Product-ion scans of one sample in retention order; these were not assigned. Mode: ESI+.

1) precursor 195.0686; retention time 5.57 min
mz,intensity
195.0691,238
154.0503,31
139.0457,58
138.0415,999
124.0848,29
123.0167,158
110.0434,306
109.0130,68
83.0283,117
70.0328,38

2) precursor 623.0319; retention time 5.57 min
mz,intensity
623.0316,870
558.0142,341
540.0035,999
477.9857,399
475.9906,238
455.9833,201
415.9666,136
413.9706,118
393.9627,245
331.9441,122

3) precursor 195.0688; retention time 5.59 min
mz,intensity
195.0687,203
154.0506,40
139.0472,48
138.0420,999
123.0169,194
110.0438,296
98.0301,42
83.0293,93
70.0312,34
69.0109,40

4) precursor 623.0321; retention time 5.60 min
mz,intensity
623.0314,818
558.0157,290
540.0040,999
477.9851,387
475.9899,233
455.9815,189
415.9666,145
413.9701,141
393.9635,248
331.9441,124

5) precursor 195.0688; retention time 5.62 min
mz,intensity
195.0693,252
154.0499,49
139.0432,29
138.0416,999
123.0171,149
110.0436,239
109.0106,47
98.0307,47
83.0297,78
70.0313,37

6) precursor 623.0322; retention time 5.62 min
mz,intensity
623.0320,913
558.0164,308
540.0040,999
477.9862,361
475.9896,255
455.9830,195
415.9647,140
413.9713,145
393.9641,237
331.9441,115

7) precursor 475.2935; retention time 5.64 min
mz,intensity
365.1673,38
364.1653,149
363.1633,713
308.1015,203
307.0979,934
269.0428,48
252.0353,218
251.0327,999
186.9752,52
104.9637,43

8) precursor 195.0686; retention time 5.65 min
mz,intensity
195.0683,250
154.0504,31
138.0418,999
123.0168,152
110.0432,216
109.0119,33
98.0309,64
83.0290,71
81.0127,25
69.0115,35

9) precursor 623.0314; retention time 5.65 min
mz,intensity
623.0308,836
558.0142,336
540.0040,999
477.9848,394
475.9897,219
455.9832,174
415.9652,148
413.9699,189
393.9631,247
331.9430,136

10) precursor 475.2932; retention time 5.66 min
mz,intensity
419.2283,39
365.1683,27
364.1673,221
363.1642,742
325.1138,20
308.1016,180
307.0981,904
269.0447,36
252.0358,170
251.0320,999

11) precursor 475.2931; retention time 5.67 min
mz,intensity
419.2288,32
364.1685,140
363.1633,561
308.1023,149
307.0981,804
252.0361,148
251.0323,999
147.0933,24

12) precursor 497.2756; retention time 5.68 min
mz,intensity
497.2754,999
459.2212,19
442.2141,88
441.2108,380
423.8256,17
385.1467,23

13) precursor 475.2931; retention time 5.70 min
mz,intensity
364.1671,116
363.1627,549
309.1039,26
308.1017,179
307.0982,781
269.0423,28
252.0361,161
251.0319,999

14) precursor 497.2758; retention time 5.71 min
mz,intensity
497.2752,999
443.2205,23
442.2143,93
441.2124,344
385.1464,39
235.0329,22
64.9456,24

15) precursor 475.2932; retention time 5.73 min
mz,intensity
419.2312,30
364.1673,93
363.1625,490
308.1024,146
307.0979,697
252.0356,141
251.0320,999
104.9635,35
90.9459,20

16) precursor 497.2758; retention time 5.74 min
mz,intensity
497.2760,999
442.2112,97
441.2119,329
385.1543,56
365.1662,41
104.9646,39

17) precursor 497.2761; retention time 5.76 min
mz,intensity
497.2747,999
442.2166,171
441.2104,329
385.1465,47
353.0732,38
235.0329,38
214.9491,59
186.9763,135
104.9641,65

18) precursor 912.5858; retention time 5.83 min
mz,intensity
359.0827,87
358.0810,560
322.0573,218
280.0425,115
215.0136,225
186.0564,200
168.0439,999
154.9870,136
150.0310,491
126.0281,330

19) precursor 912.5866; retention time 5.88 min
mz,intensity
359.0847,163
358.0812,948
322.0582,300
280.0471,253
215.0154,199
186.0559,275
168.0444,999
150.0317,725
126.0288,392
108.9996,114

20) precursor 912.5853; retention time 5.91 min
mz,intensity
358.0814,628
322.0585,289
280.0445,214
215.0150,138
186.0575,296
172.9980,97
168.0440,999
150.0314,530
138.0294,120
126.0293,394

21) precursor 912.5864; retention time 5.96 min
mz,intensity
358.0814,778
322.0562,228
280.0461,143
263.0183,124
215.0139,106
186.0558,306
168.0442,999
150.0320,458
138.0305,134
126.0289,279

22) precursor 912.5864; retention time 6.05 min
mz,intensity
359.0826,105
358.0802,702
322.0577,224
280.0450,227
215.0147,135
186.0563,212
168.0438,999
150.0316,421
140.9702,104
126.0286,358

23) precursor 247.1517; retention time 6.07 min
mz,intensity
189.0905,60
165.0920,55
154.0508,64
149.0623,49
148.0637,297
124.0605,999
120.0568,118
107.0306,140
83.0293,65

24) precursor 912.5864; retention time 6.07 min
mz,intensity
359.0869,100
358.0799,643
322.0582,287
280.0458,142
215.0132,127
186.0570,273
168.0440,999
150.0325,567
140.9697,104
126.0291,239

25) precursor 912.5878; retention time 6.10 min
mz,intensity
358.0808,865
322.0565,294
280.0460,202
215.0157,161
186.0570,224
169.0477,106
168.0434,999
150.0320,552
138.0311,146
126.0288,330

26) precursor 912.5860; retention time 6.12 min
mz,intensity
359.0857,123
358.0814,709
322.0588,304
280.0467,138
215.0152,122
186.0570,380
168.0441,999
150.0311,392
126.0289,327
109.0011,104

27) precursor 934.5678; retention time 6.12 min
mz,intensity
934.5660,431
780.5576,38
679.3262,39
381.0667,141
380.0638,999
362.0504,77
226.0523,46
208.0400,82
194.9836,203
190.0262,44

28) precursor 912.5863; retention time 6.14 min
mz,intensity
358.0820,706
322.0589,237
280.0447,122
215.0156,184
186.0571,292
169.0493,104
168.0442,999
154.9886,119
150.0316,396
126.0287,270

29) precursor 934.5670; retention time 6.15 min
mz,intensity
934.5689,473
781.5708,48
780.5703,69
577.4840,58
381.0690,126
380.0658,999
362.0516,63
226.0533,47
194.9841,142
176.9737,52

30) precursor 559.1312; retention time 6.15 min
mz,intensity
559.1277,999
486.4297,102
358.0604,59
357.0673,51
176.0470,58
123.0902,68
104.9632,82

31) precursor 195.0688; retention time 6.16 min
mz,intensity
195.0692,212
139.0484,40
138.0419,999
123.0163,194
110.0437,261
109.0136,39
98.0299,41
97.0109,27
83.0280,62
70.0301,27

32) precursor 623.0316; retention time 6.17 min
mz,intensity
623.0318,801
558.0145,341
540.0046,999
477.9854,392
475.9893,244
455.9820,187
415.9653,144
413.9693,140
393.9635,254
331.9443,129

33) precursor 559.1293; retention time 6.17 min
mz,intensity
559.1284,999
301.2018,166
299.0457,53
228.9661,77
227.0219,57
225.0309,78
223.0460,66
214.9510,58
184.8668,58
123.0889,50

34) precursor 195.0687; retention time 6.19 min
mz,intensity
195.0678,313
154.0496,45
153.0442,37
139.0448,56
138.0414,999
123.0175,166
110.0430,240
109.0117,74
83.0282,83
70.0322,55

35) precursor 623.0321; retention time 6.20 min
mz,intensity
623.0311,827
558.0154,321
540.0042,999
477.9852,353
475.9908,215
455.9846,190
415.9673,146
413.9706,131
393.9631,251
331.9437,112

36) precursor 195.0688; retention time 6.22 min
mz,intensity
195.0689,208
154.0483,53
139.0442,35
138.0415,999
124.0852,24
123.0166,148
110.0433,253
109.0115,52
83.0284,65
70.0297,33

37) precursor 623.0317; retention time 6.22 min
mz,intensity
623.0311,852
558.0149,360
540.0042,999
477.9853,392
475.9912,237
455.9818,191
415.9658,154
413.9697,141
393.9640,231
331.9434,127

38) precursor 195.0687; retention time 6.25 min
mz,intensity
195.0680,312
154.0516,49
139.0444,25
138.0418,999
123.0166,185
111.0286,23
110.0432,302
109.0130,61
98.0311,27
83.0298,90

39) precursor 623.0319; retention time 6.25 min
mz,intensity
623.0327,829
558.0145,290
540.0043,999
477.9855,399
475.9876,233
455.9812,194
415.9667,139
413.9699,147
393.9644,229
331.9443,111

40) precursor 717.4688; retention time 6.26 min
mz,intensity
717.4659,92
551.4996,73
537.4824,35
525.4700,47
524.4707,83
523.4733,156
194.9841,999
162.0541,260
120.9389,36
95.0558,33

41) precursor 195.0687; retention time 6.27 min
mz,intensity
195.0687,287
154.0497,35
138.0413,999
123.0165,213
110.0438,337
109.0111,72
98.0307,55
83.0287,130
81.0127,46
70.0310,59

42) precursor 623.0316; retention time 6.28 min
mz,intensity
623.0314,842
558.0146,339
540.0038,999
477.9849,416
475.9885,266
455.9811,214
415.9663,137
413.9707,157
393.9642,259
331.9431,153

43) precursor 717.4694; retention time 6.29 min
mz,intensity
717.4728,100
714.4993,39
551.5042,59
545.4480,34
524.4694,87
523.4679,191
214.9489,57
194.9836,999
176.9728,29
162.0554,332

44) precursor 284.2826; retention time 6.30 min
mz,intensity
284.2818,999
102.0626,133
97.0723,58
95.0556,49
88.0446,131
69.0353,55

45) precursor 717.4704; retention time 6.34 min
mz,intensity
717.4713,80
714.5040,49
551.5071,53
545.4496,46
524.4761,84
523.4714,162
195.9881,59
194.9838,999
163.0576,40
162.0539,205

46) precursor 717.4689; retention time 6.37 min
mz,intensity
717.4703,109
551.5005,40
545.4520,42
524.4727,55
523.4670,174
214.9514,40
195.9868,60
194.9836,999
163.0594,38
162.0539,247

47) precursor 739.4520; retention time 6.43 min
mz,intensity
739.4543,999
736.4961,68
566.5263,62
519.2577,129
497.2279,104
475.2360,61
216.9691,179
198.9555,756
194.9825,154
128.9280,68

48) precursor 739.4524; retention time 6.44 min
mz,intensity
739.4528,999
736.4858,113
565.5124,143
551.5038,90
497.2220,137
475.2353,140
423.1842,87
216.9665,169
198.9556,806
194.9844,86

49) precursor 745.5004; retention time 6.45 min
mz,intensity
745.4988,101
573.4854,46
552.5039,60
551.5051,121
228.9667,34
214.9502,37
198.9570,34
194.9830,999
184.8674,34
176.9688,31

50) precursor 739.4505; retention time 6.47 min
mz,intensity
739.4530,999
736.4909,117
565.5170,184
551.4977,113
497.2194,131
475.2388,172
216.9682,130
198.9560,846
194.9836,192
176.9693,90

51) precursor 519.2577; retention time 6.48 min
mz,intensity
519.2578,999
266.8794,30
252.8580,54
251.1236,29
186.8690,31
184.8706,130
137.1095,30
134.9767,32
128.9290,53
104.9645,45

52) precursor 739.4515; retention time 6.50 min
mz,intensity
739.4541,999
565.5167,121
519.2617,105
497.2221,102
475.2408,120
423.1840,84
259.1556,89
216.9652,156
198.9561,872
194.9847,89

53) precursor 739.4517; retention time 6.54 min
mz,intensity
739.4537,999
736.4892,73
565.5220,116
497.2247,56
475.2370,111
287.1869,68
216.9668,114
199.9586,49
198.9552,714
194.9842,77

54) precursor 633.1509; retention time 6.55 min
mz,intensity
633.1490,999
357.0584,55
334.8658,31
330.2285,39
329.2314,161
266.8780,36
184.8696,101
176.9952,39
172.9585,34
104.9633,42

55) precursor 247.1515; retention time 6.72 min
mz,intensity
165.0932,54
148.0644,271
125.0651,65
124.0606,999
107.0318,107
83.0281,49

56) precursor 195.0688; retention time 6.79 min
mz,intensity
195.0681,295
139.0433,44
138.0417,999
124.0847,38
123.0164,199
110.0441,225
109.0109,74
107.0592,27
98.0324,43
83.0295,129

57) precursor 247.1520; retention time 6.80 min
mz,intensity
165.0946,100
148.0636,238
125.0630,62
124.0605,999
120.0522,53
107.0320,142
83.0274,59

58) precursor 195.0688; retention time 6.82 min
mz,intensity
195.0690,196
139.0446,47
138.0416,999
123.0167,144
110.0438,181
109.0109,32
98.0316,30
83.0291,100
70.0307,36
69.0098,32

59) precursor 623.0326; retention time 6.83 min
mz,intensity
623.0303,708
558.0150,348
541.0101,115
540.0038,999
477.9845,325
475.9884,247
455.9833,205
415.9667,143
413.9696,180
393.9621,286

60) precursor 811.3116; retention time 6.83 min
mz,intensity
811.3132,999
795.5652,74
740.4575,90
739.4633,179
728.4892,90
513.0096,71
512.6664,68
493.3174,71
175.1119,91
172.9600,78

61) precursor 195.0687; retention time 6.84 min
mz,intensity
195.0690,283
169.1115,22
154.0509,23
139.0443,43
138.0412,999
123.0169,128
111.0285,54
110.0436,182
83.0293,81
69.0113,45

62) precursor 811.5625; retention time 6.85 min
mz,intensity
811.5619,999
809.4468,64
808.0501,59
753.4675,55
740.4549,97
739.4557,53
641.9335,54
554.3698,63
474.3033,55
438.2816,51

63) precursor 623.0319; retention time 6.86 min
mz,intensity
623.0319,800
558.0152,316
540.0056,999
477.9863,412
475.9899,271
455.9843,225
415.9667,180
413.9708,136
393.9629,306
351.9511,118

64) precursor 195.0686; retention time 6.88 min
mz,intensity
195.0681,275
154.0496,29
139.0455,73
138.0419,999
123.0164,142
110.0436,217
98.0303,36
83.0291,57

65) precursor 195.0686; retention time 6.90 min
mz,intensity
195.0679,373
139.0447,34
138.0414,999
123.0186,103
111.0377,35
110.0431,286
109.0141,64
98.0284,56
83.0281,72
69.0103,29

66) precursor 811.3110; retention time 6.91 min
mz,intensity
811.3100,999
797.0414,47
796.5375,47
753.4662,56
740.4555,55
699.4777,48
583.3896,53
519.2523,48
473.9718,51
454.9690,56

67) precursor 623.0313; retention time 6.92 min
mz,intensity
623.0323,908
558.0160,364
540.0027,999
477.9846,332
475.9916,216
455.9819,164
415.9667,147
413.9708,164
393.9636,255
331.9423,125

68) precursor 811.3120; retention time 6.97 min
mz,intensity
811.3104,999
807.5514,50
796.7973,60
740.4584,56
739.4556,69
641.4291,56
583.3884,49
512.6667,54
493.3271,59
467.3070,46

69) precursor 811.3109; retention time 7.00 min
mz,intensity
811.3112,999
808.0594,55
767.7856,42
740.4539,55
739.4493,42
729.0028,45
554.3723,48
473.9748,70
409.2550,52
228.9682,67

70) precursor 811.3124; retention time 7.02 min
mz,intensity
811.3117,999
807.7974,48
796.7892,61
796.5345,48
757.5157,52
740.4540,58
641.4317,49
496.3338,64
473.9785,49
467.3026,45

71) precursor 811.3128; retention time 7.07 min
mz,intensity
811.3128,999
807.8042,46
797.0640,44
796.7938,78
796.5527,56
793.5426,40
782.2913,42
532.0192,51
512.6719,40
473.9756,51

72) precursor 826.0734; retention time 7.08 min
mz,intensity
826.0742,866
822.5707,210
822.3166,254
812.3152,139
812.0649,314
811.8148,754
811.5647,872
811.3116,999
811.0615,511
686.4421,171

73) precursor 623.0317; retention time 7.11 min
mz,intensity
623.0313,867
558.0181,369
540.0024,999
477.9853,366
475.9899,242
455.9835,212
415.9673,224
413.9688,220
393.9590,163
351.9492,144

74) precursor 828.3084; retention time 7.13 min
mz,intensity
826.5757,412
826.3245,649
826.0740,966
825.8214,999
825.5709,639
812.0634,323
811.8119,418
811.5626,684
811.3119,758
811.0615,413

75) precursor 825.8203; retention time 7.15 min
mz,intensity
825.8243,999
822.8177,193
822.5690,297
822.3165,162
812.3196,142
812.0651,197
811.8120,670
811.5610,795
811.3135,906
811.0613,384

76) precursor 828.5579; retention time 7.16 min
mz,intensity
826.5741,318
826.3251,719
826.0724,909
825.8216,999
825.5721,584
812.0629,261
811.8138,507
811.5613,621
811.3109,723
811.0594,466

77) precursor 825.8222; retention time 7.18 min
mz,intensity
825.8208,999
823.0685,179
822.8127,177
822.5688,366
822.3165,227
812.0602,382
811.8094,710
811.5593,783
811.3104,819
811.0562,590

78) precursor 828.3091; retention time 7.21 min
mz,intensity
826.5789,270
826.3243,572
826.0740,867
825.8236,999
825.5698,404
812.0658,189
811.8116,390
811.5623,563
811.3135,550
811.0586,352

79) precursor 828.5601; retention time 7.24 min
mz,intensity
826.5724,366
826.3229,600
826.0746,999
825.8219,989
825.5723,528
812.0679,269
811.8094,555
811.5634,655
811.3112,762
811.0596,303

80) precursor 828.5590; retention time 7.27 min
mz,intensity
826.5729,401
826.3231,731
826.0715,938
825.8225,999
825.5709,387
812.0653,238
811.8135,470
811.5598,598
811.3107,771
811.0625,543

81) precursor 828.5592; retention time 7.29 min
mz,intensity
826.5706,398
826.3224,677
826.0726,999
825.8217,880
825.5697,484
812.0617,248
811.8156,408
811.5606,591
811.3113,713
811.0633,364

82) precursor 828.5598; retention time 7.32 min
mz,intensity
826.8311,210
826.5717,379
826.3245,620
826.0713,999
825.8250,992
825.5699,576
811.8140,478
811.5630,661
811.3109,804
811.0606,350

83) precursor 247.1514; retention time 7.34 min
mz,intensity
165.0926,117
148.0629,220
125.0618,47
124.0605,999
107.0295,47
83.0291,95

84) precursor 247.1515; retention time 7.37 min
mz,intensity
189.0931,37
184.8661,29
166.9867,27
165.0916,115
148.0636,296
124.0610,999
120.0516,25
107.0318,102
83.0296,57

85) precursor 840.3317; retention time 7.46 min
mz,intensity
840.3315,701
837.3312,559
837.0783,602
836.8344,896
826.3219,684
826.0710,999
825.8199,930
825.5675,700
811.5621,329
811.3163,343

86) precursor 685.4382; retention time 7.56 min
mz,intensity
685.4379,999
519.2613,16
254.9687,7
240.9496,6
228.9658,7
214.9496,12
186.9752,8
104.9641,10

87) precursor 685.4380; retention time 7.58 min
mz,intensity
685.4374,999
647.3683,6
519.2595,14
240.9524,9
214.9513,9
186.9759,12
104.9634,7

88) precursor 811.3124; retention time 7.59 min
mz,intensity
811.3113,999
808.0609,49
797.3053,29
797.0509,37
796.7977,57
796.5536,45
793.2921,31
768.0315,27
699.4841,28
473.9734,34

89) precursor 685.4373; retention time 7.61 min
mz,intensity
685.4367,999
520.2635,8
519.2551,13
240.9526,6
228.9684,5
214.9499,8
186.9747,11
172.9572,7

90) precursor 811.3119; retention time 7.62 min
mz,intensity
811.3094,999
808.3099,28
797.3000,41
797.0519,41
796.7941,47
796.5457,30
793.5434,29
793.2875,35
512.6713,28
473.9758,31

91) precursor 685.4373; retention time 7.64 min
mz,intensity
685.4370,999
648.3699,7
647.3581,21
519.2606,15
254.9702,9
214.9525,6
186.9756,14
176.9942,7
172.9580,7
104.9621,7

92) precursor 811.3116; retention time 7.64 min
mz,intensity
811.3120,999
808.0665,37
807.8099,30
797.0486,49
796.7993,44
796.5457,35
793.5523,26
699.9762,29
532.0187,25
493.6646,25

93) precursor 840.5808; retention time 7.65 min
mz,intensity
840.5825,721
837.3360,611
837.0840,557
836.8218,548
826.3232,712
826.0745,924
825.8220,999
825.5666,572
811.5634,409
811.3083,361

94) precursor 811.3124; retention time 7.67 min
mz,intensity
811.3106,999
807.8129,43
797.3015,46
797.0620,39
796.8008,57
796.5428,42
793.5497,41
793.3046,33
583.3916,33
467.3007,31

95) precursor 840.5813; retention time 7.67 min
mz,intensity
840.5844,927
837.3314,554
837.0771,892
836.8273,453
826.3192,812
826.0724,999
825.8220,935
825.5715,434
811.5641,480
811.3124,495

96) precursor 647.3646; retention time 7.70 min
mz,intensity
647.3644,999
519.2608,16
254.9716,18
240.9538,22
186.9755,28
176.0442,22
175.0123,32
172.9603,42
158.9413,19
104.9647,33

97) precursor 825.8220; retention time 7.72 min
mz,intensity
825.8229,999
822.5686,194
822.3098,122
812.0627,243
811.8134,509
811.5606,879
811.3099,889
811.0627,517
782.2900,120
686.4369,124

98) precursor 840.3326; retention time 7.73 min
mz,intensity
840.3373,689
837.5811,391
837.3307,461
837.0789,797
836.8299,665
826.3255,610
826.0732,798
825.8207,999
825.5682,614
811.3135,370

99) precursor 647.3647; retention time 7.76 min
mz,intensity
647.3633,999
608.4150,26
254.9704,22
240.9486,15
214.9523,20
176.9924,13
176.0436,13
175.0125,12
172.9579,25
104.9634,32

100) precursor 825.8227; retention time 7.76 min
mz,intensity
825.8212,999
822.8192,140
822.5724,144
822.3196,154
812.3159,165
812.0639,223
811.8118,539
811.5617,852
811.3113,803
811.0613,445

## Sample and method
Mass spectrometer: impact HD
Run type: pooled QC
Title: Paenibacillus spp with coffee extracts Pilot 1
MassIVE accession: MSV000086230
